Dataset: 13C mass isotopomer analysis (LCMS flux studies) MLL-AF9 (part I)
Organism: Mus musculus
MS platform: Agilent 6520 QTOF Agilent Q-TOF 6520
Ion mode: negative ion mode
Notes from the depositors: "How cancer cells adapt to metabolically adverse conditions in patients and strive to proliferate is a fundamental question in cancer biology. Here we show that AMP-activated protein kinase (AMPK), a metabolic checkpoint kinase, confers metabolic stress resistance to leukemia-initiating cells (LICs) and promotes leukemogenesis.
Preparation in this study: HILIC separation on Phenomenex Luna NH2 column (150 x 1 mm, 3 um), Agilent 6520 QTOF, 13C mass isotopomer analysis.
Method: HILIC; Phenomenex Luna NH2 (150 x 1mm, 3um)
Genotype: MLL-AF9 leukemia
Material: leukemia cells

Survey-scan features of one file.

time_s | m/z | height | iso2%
159 | 309.174 | 8.5e3 | -
159 | 353.203 | 7.8e3 | -
160 | 465.303 | 5.0e4 | 10
160 | 279.162 | 1.2e4 | -
162 | 841.502 | 3.5e4 | -
163 | 265.147 | 7.2e4 | 6
163 | 339.199 | 6.8e4 | 7
163 | 429.078 | 1.7e4 | 11
165 | 791.488 | 3.5e4 | -
166 | 325.183 | 1.2e5 | 7
166 | 524.277 | 8.3e3 | -
167 | 817.503 | 1.4e5 | -
167 | 183.011 | 9.1e3 | -
168 | 500.277 | 4.7e4 | 11
168 | 843.517 | 1.5e4 | -
168 | 488.314 | 1.2e4 | -
169 | 311.168 | 1.4e5 | 7
169 | 460.283 | 2.2e4 | -
170 | 281.036 | 2.4e4 | -
170 | 767.489 | 6.4e3 | -
171 | 462.298 | 9.0e4 | -
171 | 476.277 | 3.5e4 | -
171 | 243.061 | 2.8e4 | -
171 | 555.237 | 8.8e3 | 14
172 | 478.292 | 5.7e4 | -
172 | 869.533 | 1.4e4 | 21
172 | 494.243 | 7.7e3 | -
173 | 436.282 | 3.2e5 | -
173 | 279.038 | 6.9e4 | -
173 | 297.152 | 5.5e4 | 6
174 | 450.288 | 8.6e3 | -
174 | 717.471 | 7.2e3 | -
174 | 604.461 | 6.4e3 | -
175 | 743.501 | 1.8e4 | -
175 | 917.600 | 1.1e4 | -
176 | 480.309 | 4.0e5 | 6
176 | 464.313 | 1.5e5 | -
176 | 452.277 | 1.5e5 | 4
176 | 961.626 | 7.7e3 | 22
176 | 933.594 | 6.8e3 | 18
177 | 769.502 | 5.9e4 | -
178 | 793.502 | 7.1e4 | -
178 | 538.267 | 1.1e4 | 41
180 | 438.296 | 4.9e4 | 5
180 | 209.084 | 1.3e4 | -
181 | 819.518 | 1.8e5 | -
183 | 466.327 | 3.3e4 | 7
184 | 821.529 | 3.0e4 | -
184 | 845.535 | 1.0e4 | -
185 | 327.232 | 2.3e4 | -
186 | 370.277 | 8.0e3 | -
187 | 329.248 | 1.0e4 | -
187 | 331.262 | 8.0e3 | 16
187 | 743.526 | 7.6e3 | -
188 | 795.517 | 3.5e4 | -
190 | 307.263 | 2.7e4 | -
190 | 492.344 | 7.6e3 | -
190 | 407.350 | 7.1e3 | -
191 | 303.232 | 7.5e4 | -
191 | 401.323 | 1.3e4 | -
191 | 305.246 | 1.0e4 | -
191 | 299.258 | 1.0e4 | -
191 | 309.278 | 9.8e3 | -
192 | 363.325 | 2.2e4 | -
192 | 399.308 | 1.2e4 | -
192 | 207.137 | 8.4e3 | -
193 | 719.485 | 1.6e4 | 13
194 | 283.264 | 8.8e5 | 2
194 | 281.247 | 1.5e5 | -
194 | 319.239 | 7.1e3 | 40
195 | 373.294 | 7.5e4 | 4
195 | 750.543 | 4.4e4 | -
195 | 379.250 | 7.8e3 | -
196 | 279.232 | 7.8e4 | -
196 | 745.502 | 5.0e4 | -
196 | 269.247 | 1.5e4 | -
196 | 311.294 | 1.3e4 | -
198 | 752.550 | 7.2e3 | -
199 | 255.232 | 6.4e5 | 2
200 | 771.517 | 9.4e4 | -
200 | 253.216 | 2.2e4 | -
203 | 797.534 | 1.4e4 | -
203 | 241.216 | 1.3e4 | -
204 | 365.341 | 2.2e4 | -
204 | 242.077 | 6.6e3 | -
205 | 278.054 | 1.1e4 | -
206 | 449.338 | 2.2e4 | 36
206 | 555.272 | 1.9e4 | 19
208 | 511.303 | 2.2e4 | -
208 | 844.626 | 7.9e3 | -
209 | 227.201 | 4.1e4 | 4
209 | 256.058 | 7.7e3 | -
209 | 339.325 | 6.7e3 | -
210 | 509.287 | 2.4e4 | -
212 | 842.626 | 1.5e4 | -
212 | 712.469 | 1.3e4 | -
213 | 822.551 | 1.6e4 | -
213 | 507.272 | 1.4e4 | -
215 | 483.271 | 2.3e4 | 9
215 | 219.036 | 6.6e3 | -
215 | 213.185 | 6.3e3 | -
216 | 823.554 | 1.1e4 | 24
216 | 739.490 | 6.5e3 | -
218 | 217.038 | 1.8e4 | -
220 | 738.487 | 1.5e4 | -
220 | 740.487 | 6.3e3 | -
222 | 243.159 | 8.5e3 | -
223 | 199.169 | 9.3e3 | -
225 | 693.471 | 6.5e3 | -
226 | 719.486 | 1.3e4 | -
226 | 721.500 | 8.7e3 | -
228 | 764.505 | 1.3e4 | -
229 | 130.086 | 1.5e5 | -
232 | 774.536 | 1.7e4 | -
233 | 329.152 | 6.7e3 | 45
234 | 329.150 | 6.7e3 | 44
234 | 267.160 | 6.3e3 | -
235 | 293.175 | 4.5e4 | -
236 | 221.153 | 6.6e3 | -
239 | 773.533 | 3.6e4 | -
243 | 171.138 | 1.0e4 | -
253 | 367.357 | 1.2e4 | -
256 | 479.173 | 6.7e3 | -
258 | 157.122 | 3.9e4 | -
258 | 465.163 | 2.9e4 | -
262 | 405.155 | 5.4e4 | -
262 | 599.231 | 1.6e4 | -
263 | 525.142 | 1.0e4 | -
267 | 285.098 | 1.1e4 | -
267 | 466.163 | 1.1e4 | -
267 | 407.155 | 7.1e3 | -
270 | 192.048 | 8.4e4 | 5
270 | 333.090 | 6.8e4 | 7
270 | 600.233 | 8.2e3 | -
271 | 289.100 | 1.9e4 | 9
271 | 143.107 | 6.9e3 | -
272 | 271.100 | 7.3e3 | -
282 | 164.071 | 5.1e4 | -
283 | 116.071 | 1.5e4 | -
295 | 203.081 | 1.4e4 | -
299 | 857.518 | 8.6e4 | -
299 | 883.534 | 5.3e4 | -
299 | 619.287 | 1.3e4 | -
300 | 797.529 | 6.6e3 | -
301 | 597.303 | 1.1e4 | -
302 | 747.517 | 9.7e4 | -
302 | 148.043 | 8.6e3 | -
307 | 599.318 | 6.5e4 | -
307 | 808.510 | 8.8e3 | -
307 | 840.541 | 6.4e3 | -
308 | 749.526 | 1.5e4 | -
308 | 721.501 | 1.1e4 | -
311 | 807.502 | 1.9e4 | -
311 | 571.287 | 1.2e4 | -
313 | 859.531 | 3.7e4 | -
313 | 182.012 | 7.0e3 | -
314 | 600.321 | 2.0e4 | -
314 | 228.080 | 1.2e4 | -
314 | 169.006 | 8.8e3 | -
315 | 833.518 | 5.5e4 | -
316 | 125.017 | 1.9e4 | -
316 | 860.538 | 1.6e4 | -
317 | 773.533 | 3.7e4 | -
317 | 215.032 | 9.3e3 | -
317 | 620.481 | 7.2e3 | -
318 | 264.057 | 6.5e3 | 47
321 | 735.537 | 2.9e4 | -
321 | 761.578 | 2.4e4 | -
321 | 687.544 | 9.2e3 | -
324 | 737.536 | 8.6e4 | 48
324 | 843.542 | 1.1e4 | -
325 | 734.534 | 6.6e4 | -
325 | 869.554 | 1.7e4 | -
327 | 775.546 | 1.4e4 | -
329 | 135.030 | 7.9e4 | -
330 | 762.579 | 1.1e4 | -
331 | 726.543 | 1.3e4 | -
334 | 776.548 | 7.5e3 | -
337 | 596.479 | 1.4e4 | -
339 | 114.055 | 3.0e4 | -
344 | 740.523 | 2.3e4 | -
347 | 716.438 | 6.3e3 | -
350 | 715.434 | 1.3e4 | -
350 | 742.523 | 8.9e3 | -
354 | 764.553 | 7.0e3 | -
354 | 727.546 | 6.5e3 | -
358 | 909.550 | 1.2e4 | -
360 | 840.570 | 6.8e3 | -
362 | 736.537 | 4.0e4 | -
365 | 791.563 | 8.2e3 | -
367 | 766.517 | 5.0e4 | 43
368 | 208.064 | 7.5e3 | 8
373 | 790.559 | 1.8e4 | -
393 | 192.065 | 6.3e3 | -
395 | 303.049 | 1.1e4 | -
396 | 267.073 | 8.0e4 | 4
396 | 130.050 | 6.2e4 | -
397 | 135.031 | 8.4e3 | -
406 | 793.535 | 3.1e4 | -
409 | 794.532 | 2.9e4 | -
412 | 792.532 | 6.8e4 | -
413 | 842.576 | 8.1e3 | -
414 | 817.569 | 1.7e4 | -
414 | 795.534 | 1.2e4 | -
415 | 465.169 | 8.8e3 | -
419 | 818.551 | 1.8e4 | -
419 | 175.042 | 7.4e3 | -
420 | 816.566 | 3.4e4 | -
422 | 819.548 | 9.4e3 | -
423 | 190.053 | 1.4e4 | 9
427 | 820.549 | 7.3e3 | -
428 | 166.016 | 1.6e4 | -
432 | 242.079 | 2.7e4 | -
434 | 292.071 | 2.3e4 | 37
436 | 180.065 | 3.0e4 | -
439 | 316.115 | 1.1e4 | -
443 | 381.108 | 3.5e4 | -
445 | 881.569 | 1.8e4 | 24
448 | 271.003 | 2.4e4 | 12
448 | 631.138 | 7.5e3 | 18
449 | 249.020 | 3.5e4 | 11
450 | 124.007 | 8.4e5 | 5
450 | 499.050 | 3.0e4 | 21
450 | 749.079 | 9.9e3 | 35
450 | 521.032 | 8.3e3 | -
450 | 624.064 | 7.8e3 | 37
455 | 596.524 | 1.1e4 | -
466 | 599.500 | 6.7e3 | -
476 | 805.986 | 4.1e4 | -
476 | 996.013 | 3.3e4 | -
476 | 119.036 | 1.2e4 | -
476 | 896.019 | 1.1e4 | -
476 | 705.992 | 8.2e3 | -
481 | 802.574 | 2.1e4 | -
482 | 885.551 | 2.4e5 | -
482 | 574.480 | 1.8e5 | -
482 | 836.538 | 2.3e4 | -
482 | 805.985 | 1.8e4 | -
482 | 996.011 | 1.7e4 | -
482 | 809.518 | 9.7e3 | -
483 | 861.550 | 9.5e4 | 16
483 | 752.539 | 1.4e4 | -
485 | 828.585 | 7.8e3 | -
486 | 886.554 | 1.2e5 | -
486 | 575.482 | 6.2e4 | -
486 | 835.534 | 4.8e4 | -
486 | 753.542 | 6.8e3 | -
487 | 572.481 | 4.9e5 | -
487 | 782.500 | 1.5e4 | -
488 | 889.616 | 7.2e3 | -
488 | 754.536 | 6.5e3 | -
489 | 887.559 | 4.9e4 | -
490 | 775.549 | 3.0e4 | -
492 | 888.596 | 1.7e4 | -
493 | 676.458 | 7.8e3 | -
496 | 300.038 | 4.2e4 | -
496 | 732.481 | 1.2e4 | -
497 | 983.568 | 2.4e4 | 42
497 | 959.567 | 9.3e3 | -
498 | 118.050 | 2.7e4 | -
498 | 216.067 | 1.3e4 | -
500 | 221.011 | 2.4e4 | -
500 | 298.988 | 8.6e3 | -
501 | 223.017 | 1.0e4 | 17
506 | 784.512 | 8.8e3 | -
508 | 186.112 | 2.4e4 | -
510 | 758.497 | 3.1e4 | -
510 | 189.048 | 2.6e4 | 12
510 | 186.044 | 1.6e4 | -
511 | 188.048 | 1.2e4 | -
512 | 187.041 | 6.6e4 | -
523 | 598.498 | 7.0e3 | -
528 | 203.020 | 1.2e4 | -
529 | 145.061 | 9.4e5 | 1
531 | 127.051 | 7.9e4 | -
531 | 524.298 | 4.8e4 | 6
532 | 109.040 | 7.8e3 | -
537 | 805.985 | 3.3e4 | -
537 | 996.012 | 2.3e4 | -
537 | 896.019 | 8.3e3 | -
537 | 119.035 | 6.7e3 | -
541 | 365.136 | 6.7e3 | -
547 | 218.102 | 6.6e4 | -
547 | 804.567 | 1.4e4 | -
550 | 781.553 | 7.0e3 | -
553 | 778.553 | 3.7e4 | -
553 | 322.077 | 8.0e3 | -
559 | 780.551 | 1.7e4 | -
561 | 219.105 | 7.5e3 | -
562 | 834.529 | 1.4e4 | -
563 | 128.034 | 1.8e5 | 2
564 | 838.398 | 2.1e4 | -
566 | 746.512 | 6.7e3 | -
567 | 839.401 | 9.5e3 | -
572 | 131.045 | 2.3e5 | 1
572 | 113.035 | 4.5e4 | -
572 | 114.019 | 2.8e4 | -
575 | 805.569 | 7.4e3 | -
575 | 189.003 | 6.5e3 | -
578 | 806.566 | 6.8e3 | -
578 | 146.047 | 6.5e3 | -
583 | 325.032 | 9.1e3 | -
590 | 217.082 | 2.4e4 | -
593 | 192.033 | 1.3e4 | -
594 | 154.061 | 2.4e4 | -
594 | 203.066 | 1.2e4 | 11
597 | 187.071 | 3.1e4 | -
597 | 219.092 | 8.3e3 | -
597 | 111.019 | 6.4e3 | -
601 | 256.060 | 1.4e4 | -
606 | 173.056 | 9.1e3 | 50
607 | 367.243 | 6.8e3 | -
609 | 214.048 | 8.2e4 | 2
609 | 247.040 | 1.3e4 | -
611 | 576.491 | 1.5e4 | -
612 | 996.013 | 1.0e4 | -
612 | 805.987 | 8.8e3 | -
613 | 249.032 | 7.2e3 | -
615 | 714.508 | 7.4e3 | -
622 | 810.529 | 1.1e4 | -
625 | 996.011 | 8.5e3 | -
625 | 805.988 | 7.5e3 | -
627 | 135.029 | 2.6e4 | -
640 | 396.140 | 9.9e3 | -
640 | 722.511 | 6.7e3 | 20
668 | 245.042 | 2.5e4 | -
675 | 59.014 | 6.3e3 | -
678 | 141.016 | 2.4e4 | -
685 | 151.025 | 1.4e5 | 1
700 | 245.042 | 6.2e4 | -
705 | 195.050 | 3.7e4 | 2
705 | 232.923 | 2.1e4 | -
705 | 286.911 | 8.2e3 | -
716 | 308.097 | 3.1e4 | 15
723 | 290.087 | 2.1e4 | 3
724 | 326.062 | 7.2e3 | -
732 | 330.918 | 7.1e3 | -
739 | 258.920 | 2.0e4 | -
742 | 287.051 | 1.3e4 | -
742 | 283.067 | 1.2e4 | -
747 | 267.071 | 2.0e4 | -
751 | 193.034 | 3.3e4 | -
757 | 167.020 | 3.6e5 | 1
758 | 124.014 | 2.3e4 | -
759 | 173.103 | 2.9e4 | -
761 | 131.082 | 6.3e3 | -
763 | 312.907 | 7.5e3 | -
767 | 333.059 | 9.9e3 | -
768 | 336.897 | 6.7e3 | -
770 | 172.957 | 1.2e4 | -
770 | 154.946 | 6.5e3 | -
771 | 217.002 | 1.3e4 | -
772 | 208.933 | 1.2e4 | -
780 | 132.029 | 3.4e5 | 2
780 | 287.048 | 2.8e4 | -
780 | 115.003 | 2.1e4 | 3
780 | 189.987 | 1.0e4 | -
780 | 205.953 | 9.5e3 | 37
780 | 88.040 | 8.6e3 | -
780 | 114.019 | 7.7e3 | -
783 | 301.064 | 2.0e4 | 7
787 | 102.055 | 1.1e4 | -
788 | 146.045 | 1.0e6 | 4
788 | 128.034 | 1.5e5 | 4
788 | 315.080 | 4.7e4 | 9
788 | 331.046 | 2.5e4 | 14
789 | 168.026 | 1.6e4 | -
789 | 206.003 | 9.9e3 | 8
789 | 337.061 | 9.7e3 | -
789 | 353.028 | 9.0e3 | -
790 | 204.003 | 2.5e4 | -
791 | 786.528 | 8.3e3 | -
793 | 219.969 | 9.6e3 | -
798 | 443.129 | 1.1e4 | -
799 | 441.131 | 2.3e4 | -
800 | 519.109 | 9.8e3 | -
800 | 574.495 | 6.5e3 | -
805 | 540.052 | 2.9e4 | 5
807 | 442.133 | 8.0e3 | -
808 | 523.075 | 4.0e4 | 36
808 | 247.040 | 1.1e4 | -
809 | 473.083 | 9.5e3 | -
813 | 325.032 | 6.7e3 | -
825 | 312.907 | 8.0e3 | -
830 | 154.946 | 6.4e3 | -
835 | 172.957 | 1.3e4 | -
837 | 232.924 | 1.4e4 | -
837 | 208.933 | 1.2e4 | -
837 | 336.897 | 7.1e3 | -
845 | 616.234 | 9.0e3 | 41
846 | 258.920 | 2.7e4 | -
846 | 634.246 | 7.0e3 | -
846 | 257.924 | 6.6e3 | -
847 | 330.918 | 9.3e3 | -
853 | 445.052 | 5.0e4 | 4
854 | 289.114 | 3.7e4 | 3
855 | 249.051 | 1.7e4 | 11
858 | 168.042 | 9.1e4 | 1
858 | 218.034 | 2.6e4 | -
858 | 242.078 | 1.2e4 | -
